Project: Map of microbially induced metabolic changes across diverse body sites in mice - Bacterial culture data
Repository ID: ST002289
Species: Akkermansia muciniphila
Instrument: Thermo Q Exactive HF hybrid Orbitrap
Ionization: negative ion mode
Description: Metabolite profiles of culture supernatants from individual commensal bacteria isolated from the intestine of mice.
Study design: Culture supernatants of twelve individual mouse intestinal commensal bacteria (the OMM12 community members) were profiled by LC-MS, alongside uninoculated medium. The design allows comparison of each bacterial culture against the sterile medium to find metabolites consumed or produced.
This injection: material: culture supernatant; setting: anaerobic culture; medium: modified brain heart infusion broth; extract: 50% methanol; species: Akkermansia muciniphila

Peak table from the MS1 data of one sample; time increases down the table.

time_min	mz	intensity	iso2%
8.62	416.250	2.1e4	-
8.62	168.066	2.0e4	-
8.62	175.060	1.9e4	-
8.62	444.172	1.7e4	-
8.62	144.066	1.7e4	-
8.62	248.904	1.4e4	-
8.62	133.014	1.3e4	-
8.62	340.161	1.3e4	-
8.62	181.071	1.2e4	-
8.62	473.271	1.1e4	-
8.62	175.072	1.1e4	-
8.62	429.245	1.0e4	-
8.62	267.010	1.0e4	-
8.62	412.255	9.8e3	-
8.62	274.176	9.4e3	-
8.62	401.213	9.4e3	-
8.63	145.931	6.2e4	-
8.63	406.218	6.1e4	-
8.63	147.066	5.8e4	-
8.63	373.207	4.3e4	-
8.63	462.182	3.8e4	-
8.63	133.050	3.7e4	-
8.63	224.067	3.1e4	-
8.63	404.140	2.9e4	-
8.63	317.145	2.7e4	-
8.63	389.130	2.6e4	-
8.63	402.234	1.9e4	-
8.63	84.009	1.7e4	-
8.63	217.118	1.6e4	-
8.63	100.952	1.4e4	-
8.63	115.020	1.3e4	-
8.63	115.944	1.1e4	-
8.64	322.043	5.3e4	-
8.64	532.235	1.8e4	-
8.64	171.040	1.6e4	-
8.64	173.962	1.2e4	-
8.65	677.335	9.6e4	5
8.65	274.151	3.3e4	-
8.65	172.946	2.8e4	-
8.65	175.957	1.6e4	-
8.65	201.051	1.1e4	-
8.65	169.952	1.1e4	-
8.67	268.104	3.1e4	-
8.67	211.083	2.5e4	-
8.67	283.103	2.4e4	-
8.67	316.059	2.3e4	-
8.67	300.047	1.3e4	-
8.67	318.129	1.2e4	-
8.67	443.630	1.1e4	-
8.67	219.061	9.9e3	-
8.68	375.114	8.6e4	-
8.68	282.119	7.6e4	-
8.68	260.135	6.8e4	-
8.68	362.049	4.9e4	-
8.68	549.214	2.7e4	-
8.68	260.087	2.6e4	-
8.69	114.988	4.3e4	-
8.69	469.276	4.2e4	-
8.69	226.965	2.9e4	-
8.69	239.015	2.6e4	-
8.69	174.925	2.4e4	-
8.69	259.140	2.1e4	-
8.69	260.124	1.7e4	-
8.69	487.208	1.7e4	-
8.69	193.926	1.5e4	-
8.69	174.933	1.4e4	-
8.69	102.988	1.0e4	-
8.71	142.928	8.6e4	-
8.71	117.919	7.9e4	-
8.71	129.936	6.5e4	-
8.71	128.928	3.2e4	-
8.71	302.145	3.1e4	-
8.71	183.933	2.4e4	-
8.71	97.931	2.4e4	-
8.71	163.897	2.1e4	-
8.71	157.967	2.0e4	-
8.71	217.118	1.9e4	-
8.71	157.900	1.8e4	-
8.71	160.935	1.7e4	-
8.71	245.946	1.5e4	-
8.71	202.957	1.4e4	-
8.71	189.920	1.2e4	-
8.71	119.907	1.2e4	-
8.71	521.737	1.1e4	-
8.71	177.902	1.1e4	-
8.71	83.930	1.1e4	-
8.72	361.171	2.1e4	-
8.72	345.176	1.4e4	-
8.72	303.166	1.1e4	-
8.72	540.169	9.9e3	-
8.72	162.893	9.5e3	-
8.73	301.162	6.4e4	-
8.73	273.156	4.9e4	-
8.73	331.161	4.6e4	-
8.74	621.198	2.2e4	-
8.74	273.977	1.6e4	-
8.74	210.949	1.2e4	-
8.74	414.282	1.1e4	-
8.74	492.292	1.0e4	-
8.76	132.867	7.2e4	-
8.76	229.936	6.8e4	-
8.76	190.017	6.3e4	-
8.76	137.035	6.0e4	-
8.76	226.829	5.2e4	-
8.76	347.156	4.3e4	-
8.76	134.864	3.7e4	-
8.76	243.930	3.4e4	-
8.76	188.941	3.4e4	-
8.76	296.819	3.2e4	-
8.76	134.865	2.6e4	-
8.76	203.103	2.3e4	-
8.76	241.891	2.1e4	-
8.76	395.239	1.8e4	-
8.76	136.862	1.7e4	-
8.76	84.009	1.6e4	-
8.76	382.074	1.5e4	-
8.76	390.868	1.5e4	-
8.76	185.946	1.4e4	-
8.76	186.933	1.4e4	-
8.76	80.963	1.3e4	-
8.76	386.276	1.2e4	-
8.76	115.003	1.2e4	-
8.76	362.874	1.1e4	-
8.76	288.130	1.0e4	-
8.76	333.998	9.7e3	-
8.77	178.883	9.5e4	-
8.77	142.974	9.0e4	-
8.77	147.029	8.1e4	-
8.77	194.899	7.3e4	-
8.77	88.988	4.9e4	-
8.77	216.927	4.4e4	-
8.77	198.892	3.6e4	-
8.77	287.993	3.0e4	-
8.77	292.922	2.5e4	-
8.77	260.124	2.3e4	-
8.77	237.896	1.7e4	-
8.77	101.024	1.6e4	-
8.77	251.876	1.5e4	-
8.77	129.019	1.5e4	-
8.77	175.024	1.2e4	-
8.77	375.150	1.1e4	-
8.77	224.881	1.1e4	-
8.77	179.884	1.1e4	-
8.77	186.964	1.1e4	-
8.78	133.014	9.6e4	-
8.78	61.988	8.5e4	-
8.78	165.019	8.4e4	-
8.78	112.040	7.4e4	-
8.78	208.916	7.2e4	-
8.78	251.912	6.5e4	-
8.78	117.019	6.2e4	-
8.78	57.975	5.8e4	-
8.78	216.853	5.0e4	-
8.78	259.021	4.5e4	-
8.78	278.898	3.8e4	-
8.78	145.014	3.2e4	-
8.78	504.145	2.4e4	-
8.78	402.197	1.9e4	-
8.78	180.930	1.8e4	-
8.78	403.134	1.7e4	-
8.78	149.045	1.3e4	-
8.78	306.967	1.3e4	-
8.78	248.908	1.2e4	-
8.78	119.976	1.1e4	-
8.78	330.869	9.9e3	-
8.78	288.108	9.4e3	-
8.79	164.926	2.2e4	-
8.79	550.189	1.9e4	-
8.79	515.317	1.8e4	-
8.79	215.066	1.8e4	-
8.79	531.192	1.8e4	-
8.80	178.948	7.2e4	-
8.80	296.064	5.2e4	31
8.80	275.124	4.9e4	-
8.80	96.987	4.6e4	-
8.80	242.942	3.8e4	-
8.80	304.913	3.7e4	-
8.80	118.926	2.1e4	-
8.80	195.905	1.6e4	-
8.82	171.910	7.7e4	-
8.82	282.156	6.6e4	-
8.82	114.934	4.5e4	-
8.82	229.951	1.1e4	-
8.83	289.114	1.8e4	-
8.83	174.913	1.4e4	-
8.83	115.039	1.0e4	-
8.84	175.959	8.2e4	-
8.84	118.926	1.9e4	-
8.84	301.198	1.4e4	-
8.84	398.250	9.5e3	-
8.85	273.192	2.0e4	-
8.85	146.927	1.0e4	-
8.87	117.919	6.2e4	-
8.88	100.926	4.2e4	-
8.88	115.897	1.9e4	-
8.89	100.914	2.3e4	-
8.89	530.292	1.0e4	-
8.90	243.967	9.0e4	-
8.90	188.949	2.4e4	-
8.90	97.931	2.2e4	-
8.90	115.943	1.9e4	-
8.90	172.946	1.6e4	-
8.90	202.957	1.1e4	-
8.92	145.931	4.4e4	-
8.92	160.935	1.7e4	-
8.93	157.967	1.8e4	-
8.93	569.681	9.4e3	-
8.97	100.926	5.8e4	-
8.97	100.952	2.2e4	-
8.98	102.932	9.3e4	-
8.98	578.686	3.3e4	-
8.98	97.931	3.0e4	-
8.98	84.938	1.0e4	-
8.99	119.034	2.8e4	-
8.99	245.946	1.6e4	-
9.00	117.919	8.1e4	-
9.02	134.865	4.2e4	-
9.02	224.802	2.9e4	-
9.02	136.862	2.8e4	-
9.02	101.941	2.5e4	-
9.02	184.001	1.2e4	-
9.03	134.864	6.2e4	-
9.06	83.930	1.6e4	-
9.07	100.926	6.4e4	-
9.07	116.035	2.7e4	-
9.07	144.891	1.2e4	-
9.08	119.924	1.5e4	-
9.09	144.955	1.2e4	-
9.13	114.934	3.4e4	-
9.13	331.106	2.2e4	-
9.13	101.924	1.8e4	-
9.17	100.914	2.3e4	-
9.17	146.927	2.0e4	-
9.17	226.829	1.8e4	-
9.18	189.920	2.8e4	-
9.21	61.988	1.1e4	-
9.23	115.897	1.9e4	-
9.24	100.926	6.3e4	-
9.24	146.921	5.5e4	-
9.24	101.941	3.0e4	-
9.24	331.106	2.1e4	-
9.24	144.890	1.1e4	-
9.26	183.933	6.3e4	-
9.26	100.952	2.3e4	-
9.26	115.943	2.0e4	-
9.26	286.094	1.2e4	-
9.27	100.914	2.3e4	-
9.27	102.937	2.0e4	-
9.28	117.919	7.8e4	-
9.28	158.900	1.7e4	-
9.28	186.903	9.9e3	-
9.30	83.930	1.4e4	-
9.31	116.035	3.0e4	-
9.31	97.931	2.7e4	-
9.31	155.873	1.4e4	-
9.31	98.972	9.7e3	-
9.36	174.925	1.4e4	-
9.37	100.926	5.6e4	-
9.38	116.035	2.8e4	-
9.40	97.931	2.4e4	-
9.41	179.055	3.3e4	-
9.43	119.924	1.4e4	-
9.45	100.926	5.1e4	-
9.45	83.930	1.6e4	-
9.46	179.055	2.9e4	-
9.48	97.931	2.8e4	-
9.50	100.926	6.1e4	-
9.51	116.035	2.8e4	-
9.51	100.914	2.0e4	-
9.54	331.106	1.7e4	-
9.54	117.055	1.3e4	-
9.55	97.931	2.3e4	-
9.56	101.941	2.8e4	-
9.56	115.943	1.8e4	-
9.56	136.892	1.5e4	-
9.56	144.955	1.1e4	-
9.56	331.103	1.0e4	-
9.60	116.035	2.9e4	-
9.61	145.931	2.0e4	-
9.61	83.930	1.4e4	-
9.61	313.835	1.1e4	-
9.62	179.891	1.4e4	-
9.64	129.936	3.1e4	-
9.65	132.900	2.9e4	-
9.66	352.852	1.0e4	-
9.67	100.926	5.8e4	-
9.67	226.829	3.6e4	-
9.67	145.931	2.2e4	-
9.67	100.952	1.9e4	-
9.67	119.924	1.2e4	-
9.69	312.835	4.5e4	-
9.69	128.928	3.3e4	-
9.69	114.934	3.1e4	-
9.69	97.931	2.4e4	-
9.70	100.926	4.9e4	-
9.70	328.808	3.5e4	-
9.70	101.941	2.8e4	-
9.70	115.897	1.5e4	-
9.76	100.926	5.2e4	-
9.76	137.891	2.1e4	-
9.76	119.924	1.0e4	-
9.76	155.873	9.5e3	-
9.78	101.941	2.4e4	-
9.78	145.931	2.0e4	-
9.78	100.914	1.9e4	-
9.79	100.952	1.7e4	-
9.79	115.943	1.5e4	-
9.81	116.035	3.3e4	-
9.81	114.934	2.4e4	-
9.86	83.930	1.3e4	-
9.88	100.926	5.2e4	-
9.88	119.924	1.0e4	-
9.91	145.931	1.6e4	-
9.91	195.050	1.4e4	-
9.93	100.926	3.9e4	-
9.93	116.035	3.2e4	-
9.97	145.930	1.5e4	-
9.98	117.924	1.5e4	-
10.00	96.969	2.5e4	-
10.02	100.926	4.3e4	-
10.02	101.941	2.1e4	-
10.04	97.931	1.8e4	-
10.04	145.931	1.4e4	-
10.07	100.925	3.2e4	-
10.09	116.035	3.3e4	-
10.09	132.867	2.1e4	-
10.10	207.836	6.7e4	-
10.10	100.914	1.1e4	-
10.12	114.934	2.0e4	-
10.15	83.930	1.0e4	-
10.17	100.926	3.2e4	-
10.19	207.836	7.3e4	-
10.22	257.818	9.4e3	-
10.23	114.934	1.9e4	-
10.23	100.952	1.2e4	-
10.26	117.919	4.1e4	-
10.26	97.931	1.5e4	-
10.32	217.864	4.4e4	-
10.33	205.839	8.6e4	-
10.33	215.867	7.0e4	-
10.34	145.931	1.1e4	-
10.36	207.836	8.2e4	-
10.36	101.941	1.6e4	-
10.37	114.934	1.6e4	-
10.37	117.055	1.1e4	-
10.37	161.849	9.6e3	-
10.41	142.928	4.8e4	-
10.42	100.914	9.5e3	-
10.51	127.870	1.4e4	-
10.52	209.833	2.4e4	-
10.57	114.934	1.4e4	-
10.58	101.941	1.4e4	-
10.60	257.818	1.1e4	-
10.61	331.106	1.0e4	-
10.63	117.928	3.2e4	-
10.65	125.873	2.4e4	-
10.67	97.931	1.1e4	-
10.76	100.926	2.2e4	-
10.80	116.035	2.0e4	-
10.82	100.926	1.4e4	-
10.86	117.919	2.9e4	-
10.89	117.928	2.6e4	-
10.89	114.934	1.3e4	-
10.90	197.807	4.2e4	-
10.90	116.035	1.9e4	-
10.91	195.810	3.5e4	-
10.91	199.804	2.1e4	-
10.91	100.926	1.9e4	-
11.01	116.035	2.4e4	-
11.01	114.934	1.2e4	-
11.04	96.969	1.1e4	-
11.06	101.941	9.7e3	-
11.09	100.926	1.3e4	-
11.12	117.928	2.7e4	-
11.12	100.926	1.9e4	-
11.13	114.934	1.3e4	-
11.15	100.926	1.9e4	-
11.17	117.919	2.7e4	-
11.17	116.035	2.1e4	-
11.17	331.106	1.0e4	-
11.19	117.055	9.6e3	-
11.20	114.934	1.3e4	-
11.22	96.960	2.7e4	-
11.23	97.931	9.3e3	-
11.24	117.928	2.7e4	-
11.25	100.926	1.8e4	-
11.28	100.926	1.8e4	-
11.38	101.941	1.0e4	-
11.39	117.919	3.1e4	-
11.44	114.934	1.1e4	-
11.53	331.106	9.2e3	-
11.56	117.919	2.7e4	-
11.56	116.035	2.0e4	-
11.57	114.934	1.1e4	-
11.63	101.941	9.7e3	-
11.76	117.928	2.6e4	-
11.76	100.926	2.1e4	-
11.77	101.941	1.2e4	-
11.79	117.919	3.1e4	-
11.79	116.035	2.1e4	-
11.79	114.934	1.3e4	-
11.86	142.928	4.1e4	-
11.97	100.926	1.8e4	-
